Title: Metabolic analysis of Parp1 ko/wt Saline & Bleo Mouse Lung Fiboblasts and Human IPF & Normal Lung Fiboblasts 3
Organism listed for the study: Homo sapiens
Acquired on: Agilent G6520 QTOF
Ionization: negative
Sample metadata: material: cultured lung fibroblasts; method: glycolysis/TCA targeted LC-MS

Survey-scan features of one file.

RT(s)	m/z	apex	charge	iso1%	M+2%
472	129.092	1.7e3	-	-	-
474	285.100	2.5e3	-	-	-
474	227.201	1.5e3	-	-	-
476	193.053	1.9e3	-	-	-
477	270.207	1.9e3	1	23	-
478	241.217	1.2e3	-	-	-
480	207.069	8.5e3	1	16	-
481	225.111	1.4e3	-	-	-
491	115.076	2.6e3	-	-	-
498	258.920	1.9e3	-	-	-
510	278.152	4.7e3	1	18	38
511	242.175	3.1e4	1	15	2
513	284.267	1.5e3	-	-	-
516	171.137	1.8e3	-	-	-
518	427.261	1.6e3	1	34	44
518	245.042	1.5e3	-	-	-
518	281.247	1.3e3	-	-	-
521	391.284	2.8e3	1	32	-
532	176.044	1.5e3	-	-	-
532	241.215	1.3e3	-	-	-
540	228.160	5.4e3	-	-	-
542	258.920	1.7e3	-	-	-
543	249.033	4.1e3	-	-	-
545	121.029	2.0e4	1	9	-
547	77.039	1.7e3	-	-	-
548	1042.036	2.9e3	1	22	-
568	217.002	4.0e3	-	-	-
568	245.039	1.2e3	-	-	-
569	214.144	2.7e3	1	14	-
574	143.106	1.6e3	-	-	-
584	274.050	1.3e3	-	-	-
586	258.920	1.8e3	-	-	-
587	208.934	3.3e3	-	-	-
589	284.267	1.3e3	-	-	-
591	983.999	1.5e3	-	-	-
594	249.033	4.1e3	-	-	-
595	227.200	1.6e3	-	-	-
597	210.931	1.7e3	-	-	-
617	256.235	2.0e3	-	-	-
626	210.930	1.6e3	-	-	-
646	115.075	1.4e3	-	-	-
652	161.009	2.2e3	-	-	-
654	125.042	5.9e3	-	-	-
655	232.922	2.1e3	-	-	-
674	437.085	5.4e3	1	21	6
676	128.034	1.5e3	-	-	-
680	171.135	1.3e3	-	-	-
693	249.033	3.0e3	-	-	-
708	163.024	3.0e3	-	-	-
713	286.911	1.9e3	-	-	-
718	959.975	1.4e3	-	-	-
722	286.912	1.5e3	-	-	-
724	142.021	1.6e3	-	-	-
728	984.003	1.2e3	-	-	-
733	223.029	2.2e3	-	-	-
740	959.976	1.2e3	-	-	-
741	223.023	2.5e3	-	-	-
746	118.969	1.9e3	-	-	-
747	94.924	1.5e3	-	-	-
748	152.938	2.1e3	-	-	-
752	328.982	1.4e3	-	-	-
753	305.021	2.3e3	-	-	-
755	181.008	2.0e3	-	-	-
756	116.971	4.9e3	-	-	-
757	92.927	1.8e3	-	-	-
758	142.020	3.0e3	-	-	-
758	258.847	1.2e3	-	-	-
759	246.979	2.1e3	-	-	-
761	780.026	1.2e3	-	-	-
765	141.016	5.2e4	-	-	-
765	222.935	1.4e3	-	-	-
772	59.014	1.2e4	-	-	-
774	198.891	1.4e3	-	-	-
777	247.040	1.4e3	-	-	-
779	176.983	4.3e3	-	-	-
791	223.029	1.7e3	-	-	-
796	195.049	1.3e3	-	-	-
802	223.029	1.7e3	-	-	-
811	984.001	1.2e3	-	-	-
812	181.009	1.4e3	-	-	-
818	249.035	1.6e3	-	-	-
829	807.989	1.5e3	-	-	-
832	959.979	1.2e3	-	-	-
837	134.895	1.4e3	-	-	-
852	249.031	1.7e3	-	-	-
854	249.028	1.5e3	-	-	-
859	286.910	3.3e3	-	-	-
859	210.930	2.0e3	-	-	-
859	249.034	1.9e3	-	-	-
862	208.934	3.9e3	-	-	-
865	288.908	1.7e3	-	-	-
871	232.924	5.6e3	-	-	-
875	247.040	4.7e3	-	-	-
875	249.035	2.9e3	-	-	-
875	325.019	1.5e3	-	-	-
880	116.970	1.2e3	-	-	-
882	778.016	2.4e3	-	-	-
884	563.036	2.1e3	1	30	-
885	684.080	3.9e3	-	-	-
885	723.058	2.1e3	1	45	-
886	780.020	2.6e3	1	27	-
886	619.992	2.6e3	1	26	-
886	700.073	1.6e3	1	37	-
887	562.033	1.1e4	-	-	-
887	662.599	1.7e3	-	-	-
887	691.974	1.4e3	-	-	-
888	540.052	1.6e5	1	18	4
888	662.099	5.9e4	1	27	7
888	576.028	1.0e4	1	21	43
888	993.652	5.1e3	2	75	-
889	720.058	1.9e4	1	26	40
889	598.010	1.7e3	1	22	36
890	698.075	3.8e3	1	30	-
891	984.010	1.2e3	-	-	-
905	249.032	2.0e3	-	-	-
917	249.036	2.4e3	-	-	-
921	128.034	1.5e3	-	-	-
925	258.920	1.2e3	-	-	-
928	983.999	1.3e3	-	-	-
936	249.032	1.9e3	-	-	-
941	755.981	1.3e3	-	-	-
945	959.976	1.4e3	-	-	-
947	119.134	1.2e3	-	-	-
959	807.989	1.7e3	-	-	-
963	984.006	1.5e3	-	-	-
966	287.910	1.2e3	-	-	-
967	292.891	1.3e3	-	-	-
967	364.888	1.3e3	-	-	-
970	312.908	1.3e3	-	-	-
972	233.923	1.6e3	-	-	-
973	288.908	2.8e3	-	-	-
975	234.921	1.8e3	-	-	-
976	234.922	1.9e3	-	-	-
984	232.924	9.5e3	-	-	-
985	208.934	8.1e3	-	-	-
985	286.911	6.0e3	-	-	-
987	194.907	1.6e3	-	-	-
995	336.897	1.5e3	-	-	-
996	210.931	4.0e3	-	-	-
997	306.075	1.2e3	-	-	-
998	194.904	1.9e3	-	-	-
1000	287.910	1.4e3	-	-	-
1000	983.999	1.2e3	-	-	-
1002	959.973	1.3e3	-	-	-
1004	249.034	1.7e3	-	-	-
1005	256.236	1.5e3	-	-	-
1007	134.894	1.3e3	-	-	-
1015	194.907	1.9e3	-	-	-
1016	309.100	1.3e3	-	-	-
1017	258.921	1.3e3	-	-	-
1019	173.008	6.9e3	-	-	-
1025	118.022	2.2e3	-	-	-
1026	236.987	5.8e3	-	-	-
1028	117.018	3.8e4	-	-	-
1028	73.029	5.2e3	-	-	-
1029	572.077	4.7e3	1	22	-
1031	133.013	1.2e5	1	5	1
1031	115.003	2.6e4	1	7	-
1031	71.014	5.4e3	-	-	-
1031	308.990	4.8e3	1	17	-
1031	235.991	1.9e3	-	-	-
1031	154.995	1.3e3	-	-	-
1032	275.021	1.6e4	1	12	-
1032	314.964	4.9e3	1	12	-
1032	386.967	4.1e3	1	23	-
1032	274.024	3.4e3	-	-	-
1032	313.969	1.3e3	-	-	-
1034	984.004	1.3e3	-	-	-
1034	564.048	1.2e3	-	-	-
1036	542.067	1.8e4	1	19	6
1036	363.032	5.4e3	-	-	-
1036	371.018	4.0e3	1	10	-
1036	286.969	3.4e3	-	-	-
1036	481.011	1.8e3	-	-	-
1036	270.968	1.6e3	-	-	-
1036	267.035	1.3e3	-	-	-
1037	229.011	6.1e4	1	6	2
1037	459.029	1.3e4	1	12	-
1037	696.138	4.8e3	-	-	-
1037	712.136	2.4e3	1	35	-
1037	306.989	2.2e3	-	-	-
1037	429.021	1.3e3	-	-	-
1038	96.969	1.4e4	-	-	-
1038	138.980	6.7e3	-	-	-
1038	448.995	2.6e3	-	-	-
1038	511.022	1.9e3	-	-	-
1038	310.998	1.3e3	-	-	-
1039	495.059	3.1e3	-	-	-
1039	437.032	2.7e3	-	-	-
1039	678.093	1.6e3	1	37	-
1039	445.015	1.5e3	-	-	-
1039	78.959	1.3e3	-	-	-
1040	207.066	3.5e3	-	-	-
1040	697.142	1.6e3	-	-	-
1041	489.039	1.0e4	1	15	6
1042	265.041	1.5e4	-	-	-
1042	207.014	8.9e3	1	8	-
1042	388.972	1.7e3	-	-	-
1043	326.978	1.3e4	1	8	8
1043	555.079	2.7e3	-	-	-
